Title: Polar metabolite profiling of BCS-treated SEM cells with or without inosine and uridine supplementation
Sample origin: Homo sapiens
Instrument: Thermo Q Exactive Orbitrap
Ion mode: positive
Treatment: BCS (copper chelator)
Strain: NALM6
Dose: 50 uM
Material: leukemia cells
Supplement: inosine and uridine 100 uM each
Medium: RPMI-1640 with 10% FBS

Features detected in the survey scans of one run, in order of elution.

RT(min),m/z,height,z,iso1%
1.31,243.206,6.2e4,-,-
1.31,125.096,5.2e4,-,-
1.31,151.112,5.1e4,-,-
1.33,278.247,2.9e5,-,-
1.33,158.118,8.5e4,-,-
1.33,223.096,6.3e4,-,-
1.33,270.115,5.9e4,-,-
1.33,438.220,5.5e4,-,-
1.33,367.268,5.0e4,-,-
1.35,512.415,8.0e4,-,-
1.35,398.178,6.3e4,-,-
1.37,131.162,1.5e5,-,-
1.37,434.311,8.7e4,-,-
1.37,152.034,7.9e4,-,-
1.37,150.112,7.3e4,-,-
1.37,319.284,6.8e4,-,-
1.37,459.302,5.5e4,-,-
1.37,194.154,5.2e4,-,-
1.37,810.598,5.0e4,-,-
1.39,85.076,2.6e5,-,-
1.39,140.082,2.3e5,-,-
1.39,103.087,1.3e5,-,-
1.39,621.439,9.4e4,-,-
1.39,141.066,8.8e4,-,-
1.39,376.318,8.3e4,-,-
1.39,370.279,6.7e4,-,-
1.39,279.251,6.5e4,-,-
1.39,75.055,6.0e4,-,-
1.39,246.242,5.9e4,-,-
1.39,117.102,5.8e4,-,-
1.39,90.091,5.6e4,-,-
1.39,328.175,5.0e4,-,-
1.41,195.123,5.7e5,-,-
1.41,328.295,1.2e5,-,-
1.41,708.484,1.1e5,1,52
1.41,293.195,7.3e4,-,-
1.41,224.164,5.8e4,-,-
1.41,154.086,5.4e4,-,-
1.43,312.126,9.3e4,-,-
1.43,188.128,8.6e4,-,-
